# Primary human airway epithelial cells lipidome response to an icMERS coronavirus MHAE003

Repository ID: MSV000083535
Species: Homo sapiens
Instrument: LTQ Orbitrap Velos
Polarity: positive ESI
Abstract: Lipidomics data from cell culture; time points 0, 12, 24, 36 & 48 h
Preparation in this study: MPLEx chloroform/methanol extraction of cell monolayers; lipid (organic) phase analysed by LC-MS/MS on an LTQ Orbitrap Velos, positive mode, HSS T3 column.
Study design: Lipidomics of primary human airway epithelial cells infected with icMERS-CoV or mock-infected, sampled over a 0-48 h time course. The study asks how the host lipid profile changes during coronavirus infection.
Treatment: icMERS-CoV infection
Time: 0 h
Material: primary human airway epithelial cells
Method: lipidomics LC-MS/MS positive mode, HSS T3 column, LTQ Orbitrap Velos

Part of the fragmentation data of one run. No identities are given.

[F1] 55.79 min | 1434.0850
strong (>30%): 760.844
medium (5-30%): 662.131 718.810 762.958 1006.649 1235.273 1241.231 1390.695 1396.491 1408.742

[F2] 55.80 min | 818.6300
strong (>30%): 633.811
medium (5-30%): 631.859 632.823 760.913
weak (<5%): 184.136

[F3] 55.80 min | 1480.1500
strong (>30%): 718.790 719.797 760.830 761.825
medium (5-30%): 720.749 734.792 744.826 745.830 762.794 775.828

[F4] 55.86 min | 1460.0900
strong (>30%): 718.857 742.888 760.830
medium (5-30%): 589.771 730.619 744.928 786.871 925.907 1422.519 1453.707

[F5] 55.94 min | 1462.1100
strong (>30%): 184.073 308.066
medium (5-30%): 104.107 309.070
weak (<5%): 221.887 1034.795 1263.137 1298.480 1415.920

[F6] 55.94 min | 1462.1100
strong (>30%): 884.839 885.787
medium (5-30%): 308.307 718.807 744.862 761.917 1460.071
weak (<5%): 758.907

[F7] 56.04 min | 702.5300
strong (>30%): 390.417 391.405 392.411 684.794
medium (5-30%): 683.736

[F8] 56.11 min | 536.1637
strong (>30%): 149.045 281.051 299.062 415.037
medium (5-30%): 167.055 221.084 223.064 341.018 344.976 359.029

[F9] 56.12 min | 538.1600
strong (>30%): 149.045 281.051 283.048 299.061 300.062 301.059 417.034
medium (5-30%): 167.055 346.974 361.025

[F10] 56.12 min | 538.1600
strong (>30%): 505.281 521.293
medium (5-30%): 281.165 283.146 520.465
weak (<5%): 282.150 504.459 521.908

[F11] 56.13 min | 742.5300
strong (>30%): 184.073
medium (5-30%): 601.517
weak (<5%): 123.836 188.144 614.563

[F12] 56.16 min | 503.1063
strong (>30%): 149.045 167.055 281.051 299.061 344.976 415.036
medium (5-30%): 221.084 239.094 341.017 359.028

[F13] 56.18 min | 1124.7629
strong (>30%): 638.980 801.078 1099.180 1100.549
medium (5-30%): 338.102 811.802 1045.612 1063.213 1066.297 1101.198

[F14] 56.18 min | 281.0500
strong (>30%): 281.051
medium (5-30%): 265.020
weak (<5%): 251.003 266.999

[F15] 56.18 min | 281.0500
strong (>30%): 166.069 206.179 207.260 263.257
medium (5-30%): 109.113 158.015 167.030 189.153 221.276 225.228

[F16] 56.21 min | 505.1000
strong (>30%): 149.045 151.041 167.055 299.061 301.058 346.973 417.034
medium (5-30%): 281.050 283.048 344.975

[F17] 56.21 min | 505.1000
strong (>30%): 281.116 283.135 417.170
medium (5-30%): 221.213 223.146 282.106 341.159 343.182 415.251 416.173

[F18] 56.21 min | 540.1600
strong (>30%): 149.045 151.041 283.048 301.058 302.060 303.056 419.032
medium (5-30%): 285.046 299.061 300.062

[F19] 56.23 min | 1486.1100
strong (>30%): 760.972 761.861 786.790 1243.448
medium (5-30%): 762.839 878.273 1320.727 1393.940 1395.598 1427.579

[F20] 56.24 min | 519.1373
strong (>30%): 149.045 281.051 299.061 344.977
medium (5-30%): 106.906 167.055 221.084 225.042 359.028 415.037

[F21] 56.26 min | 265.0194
strong (>30%): 79.015 83.962 119.045 137.893 204.183 207.024 210.869 253.020 256.963 262.987

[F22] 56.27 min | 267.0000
strong (>30%): 168.095 209.043

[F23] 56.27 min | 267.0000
strong (>30%): 127.058 154.949 158.053 166.188 190.054 201.246 233.871 241.880
medium (5-30%): 192.917

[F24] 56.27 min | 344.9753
strong (>30%): 72.921 82.095 120.141 130.911 195.919 242.185 282.336 297.765 325.831 337.830

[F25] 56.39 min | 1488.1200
strong (>30%): 786.937 788.953 884.886 886.002 910.983 912.059 1434.805
medium (5-30%): 762.380 913.204 1446.788

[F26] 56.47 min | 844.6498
strong (>30%): 184.164 659.911 786.877
medium (5-30%): 657.948 658.897
weak (<5%): 784.938 826.927

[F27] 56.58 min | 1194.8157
strong (>30%): 676.643 729.481 730.513 731.673 732.659 785.693 786.599 841.505 842.547 898.658

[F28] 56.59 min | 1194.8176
strong (>30%): 675.565 729.384 731.625 785.454 840.871 841.616 897.721
medium (5-30%): 563.381 619.526 953.608

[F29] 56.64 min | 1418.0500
strong (>30%): 577.751 700.728 718.800
medium (5-30%): 718.147 941.017

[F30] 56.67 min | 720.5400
strong (>30%): 578.749 579.754
medium (5-30%): 184.172 577.765

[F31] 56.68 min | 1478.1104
strong (>30%): 692.854 718.916 760.877
medium (5-30%): 744.891 774.753 786.843 873.352 1256.262 1419.513 1445.258

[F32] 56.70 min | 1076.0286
strong (>30%): 530.663 734.752 762.903 807.422 983.120 1002.508 1006.317 1031.238 1058.517 1071.722

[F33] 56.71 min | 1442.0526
strong (>30%): 577.749 601.775 718.762 724.695
medium (5-30%): 361.414 364.404 583.686 700.876 742.824 941.127

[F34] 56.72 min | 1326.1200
strong (>30%): 786.852 787.986
medium (5-30%): 445.407 538.646 788.879 789.973 1021.520 1266.078 1300.271 1320.611

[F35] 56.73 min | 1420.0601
strong (>30%): 577.725 578.758 579.746 701.857 718.753 719.791 720.808
medium (5-30%): 364.403 700.799 702.791

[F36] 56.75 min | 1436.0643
strong (>30%): 577.517
medium (5-30%): 103.143 130.928 195.039 325.297 934.302 939.904 1160.493 1269.611 1297.771

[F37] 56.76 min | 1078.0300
strong (>30%): 475.074 575.075 576.900 592.691 761.935 868.005 916.692 1039.166 1046.324 1060.182

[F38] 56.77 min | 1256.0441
strong (>30%): 523.427 559.579 662.855 718.851 760.848 983.362 1023.008 1170.693 1208.337 1238.514

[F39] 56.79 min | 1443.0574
strong (>30%): 577.715 718.751 726.854
medium (5-30%): 390.444 578.740 579.744 719.740 725.900 967.074
weak (<5%): 717.514

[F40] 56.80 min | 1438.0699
strong (>30%): 577.688 578.691 579.707 718.778 719.785 720.785

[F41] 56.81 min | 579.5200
strong (>30%): 135.153 137.176 149.183 151.176 247.295 248.296 504.681
medium (5-30%): 123.137 505.677 522.671

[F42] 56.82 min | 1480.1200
strong (>30%): 577.787 718.850 720.918 760.896 761.881 762.933
medium (5-30%): 627.835 693.734 719.862 787.983

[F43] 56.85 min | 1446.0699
strong (>30%): 577.759 578.724 579.749 718.820 719.798 727.777 728.838
medium (5-30%): 720.799 726.838 969.085

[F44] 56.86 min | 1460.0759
strong (>30%): 577.734 601.705 718.764 742.782
medium (5-30%): 740.796 741.902

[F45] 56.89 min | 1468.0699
strong (>30%): 577.732 718.823 750.712
medium (5-30%): 361.437 390.395 601.660 627.709 742.755 768.660 967.007

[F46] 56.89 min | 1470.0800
strong (>30%): 390.385 603.757 726.785 744.678 751.819 752.788
medium (5-30%): 577.744 578.744 611.814 993.157

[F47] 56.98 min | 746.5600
strong (>30%): 184.073 605.541
medium (5-30%): 185.077 604.537
weak (<5%): 95.086 265.252 266.256

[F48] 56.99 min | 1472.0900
strong (>30%): 603.761 604.786 605.784 726.761 727.831 728.805 744.780 745.820 746.884
medium (5-30%): 390.457

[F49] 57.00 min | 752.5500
strong (>30%): 390.471 392.479 611.781 734.799
medium (5-30%): 361.437 363.437 733.899
weak (<5%): 364.434

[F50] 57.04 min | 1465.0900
strong (>30%): 577.749 578.761 579.849 603.790 604.803 605.758 719.751 720.835 745.815 746.839

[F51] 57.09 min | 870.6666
strong (>30%): 812.845
medium (5-30%): 184.152 577.657 615.812 684.618 685.967 810.839 811.867 839.135 853.022

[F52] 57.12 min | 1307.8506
strong (>30%): 1017.151
medium (5-30%): 781.633 854.425 868.779 1018.805 1038.455 1142.490 1249.303 1263.651 1286.045

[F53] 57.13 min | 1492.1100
strong (>30%): 603.735 604.746 605.755 606.767 745.794 746.809 747.802
medium (5-30%): 732.774 744.789 748.876

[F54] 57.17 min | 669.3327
strong (>30%): 652.417
medium (5-30%): 340.193 651.027

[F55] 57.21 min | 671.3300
strong (>30%): 295.355 654.496
medium (5-30%): 277.346 340.102 341.224 342.192 653.520

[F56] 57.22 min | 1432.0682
strong (>30%): 603.777 744.877
medium (5-30%): 364.434 688.831 743.890 953.198 967.186
weak (<5%): 1428.208

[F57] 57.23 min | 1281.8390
strong (>30%): 341.774 579.411 926.932 1044.444 1144.655 1149.234 1259.745 1264.439
medium (5-30%): 639.724 1119.404

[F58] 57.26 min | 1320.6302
strong (>30%): 440.751 563.946 700.897 922.704 1010.771 1063.369 1169.251 1260.123 1292.422 1302.815

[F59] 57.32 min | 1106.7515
strong (>30%): 365.772 416.652 505.542 750.270 768.745 782.195 863.728 944.994 1060.324 1089.027

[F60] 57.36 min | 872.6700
strong (>30%): 246.180 617.721 687.940 787.860 814.956 855.003 855.839
medium (5-30%): 184.218 786.789 814.086

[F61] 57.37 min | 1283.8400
strong (>30%): 566.708 582.142 718.767 878.258 917.218 997.315 1100.691 1188.778 1219.808 1271.585

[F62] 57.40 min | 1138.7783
strong (>30%): 361.676 526.679 652.965 769.852 948.044 977.137 1071.253 1121.076
medium (5-30%): 536.624 784.929

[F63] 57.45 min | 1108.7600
strong (>30%): 1070.864 1091.316
medium (5-30%): 291.725 522.590 775.605 837.447 955.697 1033.028 1073.299 1077.314

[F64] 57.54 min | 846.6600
strong (>30%): 184.198 661.879
medium (5-30%): 659.816 660.887 828.938
weak (<5%): 787.828

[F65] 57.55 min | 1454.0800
strong (>30%): 726.724 727.756 728.816 951.130
medium (5-30%): 365.425 586.885 587.795 718.903 950.171 1378.680

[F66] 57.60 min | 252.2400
strong (>30%): 153.170 180.225
medium (5-30%): 138.162 180.945

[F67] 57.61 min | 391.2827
strong (>30%): 292.300 293.303 391.280
medium (5-30%): 149.023
weak (<5%): 95.086 109.101

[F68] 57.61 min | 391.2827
strong (>30%): 149.089 279.226
medium (5-30%): 167.073 261.306

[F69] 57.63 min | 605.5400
strong (>30%): 135.145 321.399 322.389 339.403 340.419 368.440 530.693 531.684
medium (5-30%): 151.195 548.732

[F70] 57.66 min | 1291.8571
strong (>30%): 397.975 658.967 665.787 921.519 1051.279 1126.332 1151.409 1234.372 1249.583 1264.144

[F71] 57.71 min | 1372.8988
strong (>30%): 787.157 787.985 788.863 1065.063 1066.690 1152.778 1162.218 1261.283 1297.727 1345.856

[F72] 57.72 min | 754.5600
strong (>30%): 364.443 390.432 391.428 392.434 736.799
medium (5-30%): 365.447

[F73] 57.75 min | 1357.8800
strong (>30%): 774.828 801.191 905.708 1154.075 1155.302 1264.882 1340.501
medium (5-30%): 790.125 1150.609 1342.318

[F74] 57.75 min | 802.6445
strong (>30%): 184.195 499.478 661.776 744.820 784.951
medium (5-30%): 185.078 453.506 603.838 617.822 741.799

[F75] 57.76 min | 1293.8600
strong (>30%): 365.775 431.677 960.135 1009.178 1026.266 1038.385 1055.530 1236.604 1276.566 1290.904

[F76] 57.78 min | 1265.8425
strong (>30%): 469.409 536.711 544.474 659.359 901.128 1112.469 1224.272 1234.288 1248.016 1255.728

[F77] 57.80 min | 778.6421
strong (>30%): 184.073
medium (5-30%): 185.077 186.078 187.081 265.253

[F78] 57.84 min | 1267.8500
strong (>30%): 449.855 659.361 744.547 1028.153 1178.992 1196.272 1226.611 1235.593 1244.655 1250.371

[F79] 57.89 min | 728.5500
strong (>30%): 364.440 365.442 587.780
medium (5-30%): 366.452 388.426 389.462 390.463 391.440 709.777 710.791

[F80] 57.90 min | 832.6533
strong (>30%): 246.089
medium (5-30%): 148.112 184.073 396.362 494.339

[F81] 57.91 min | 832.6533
strong (>30%): 246.185 494.526 814.895
medium (5-30%): 246.815 647.793
weak (<5%): 495.385 773.855

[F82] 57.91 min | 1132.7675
strong (>30%): 628.839 630.901 646.882 809.066 971.121 1115.056
medium (5-30%): 645.898 760.395 808.196 855.393

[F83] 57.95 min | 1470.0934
strong (>30%): 603.677 604.691 726.736 727.731 744.764 745.777
medium (5-30%): 629.658 630.705 770.776 968.147

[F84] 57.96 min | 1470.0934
strong (>30%): 603.776 721.888 726.748 744.848
medium (5-30%): 364.396 722.848 747.908 748.971 749.926 967.115

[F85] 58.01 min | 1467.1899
strong (>30%): 720.803 721.818 746.847 747.848
medium (5-30%): 722.839 734.818 745.829 760.860 903.874 929.950

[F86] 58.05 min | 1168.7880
strong (>30%): 664.992 682.848 845.008 1006.996
medium (5-30%): 556.840 809.057 971.008 1025.781 1125.382 1151.056

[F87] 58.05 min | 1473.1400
strong (>30%): 603.824 604.774 605.788 727.809 728.743 745.819 746.925
medium (5-30%): 606.873 730.032 747.899

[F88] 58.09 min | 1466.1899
strong (>30%): 720.862 746.848
medium (5-30%): 721.835 734.868 744.861 745.892 747.833 760.881 903.959 1407.474

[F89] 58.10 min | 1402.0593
strong (>30%): 676.711 726.755
medium (5-30%): 535.862 585.849 708.865 899.137 949.091

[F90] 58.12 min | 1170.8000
strong (>30%): 223.206 683.938 684.974 700.510 744.892 1097.765 1132.425 1149.976 1153.557 1157.509

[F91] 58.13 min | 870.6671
strong (>30%): 184.073
medium (5-30%): 307.264 309.278 685.608 870.668

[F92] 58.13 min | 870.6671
strong (>30%): 685.756 812.899
medium (5-30%): 184.113 309.343 615.712 852.916
weak (<5%): 686.485 811.917

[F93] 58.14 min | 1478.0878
strong (>30%): 726.693 746.898 752.732
medium (5-30%): 363.393 364.357 390.377 732.846 734.767 744.935 975.007

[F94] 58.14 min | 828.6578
strong (>30%): 184.138 643.801 687.893 770.898 810.832
medium (5-30%): 587.772 629.777 644.919 707.879 769.720

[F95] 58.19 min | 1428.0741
strong (>30%): 364.382 702.772 726.787
medium (5-30%): 363.382 390.365 561.693 585.771 752.875 925.072 949.165

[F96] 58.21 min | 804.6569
strong (>30%): 663.806
medium (5-30%): 184.228 605.854 619.919 746.834 786.902
weak (<5%): 743.831 745.847

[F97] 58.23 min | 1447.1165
strong (>30%): 603.779 604.752 605.869 745.906 746.778 770.848
medium (5-30%): 629.733 630.846 703.896 744.860

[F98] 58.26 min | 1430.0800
strong (>30%): 364.377 365.408 702.739 703.760 704.784 726.885 727.805 728.800
medium (5-30%): 363.436 927.107

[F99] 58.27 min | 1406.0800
strong (>30%): 364.410 702.762 703.745 704.706
medium (5-30%): 365.442 390.445 561.738 562.783 926.019 927.088

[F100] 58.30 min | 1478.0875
strong (>30%): 720.707 726.851 727.734 734.826 746.842 747.900 752.894 753.818 754.840 778.830
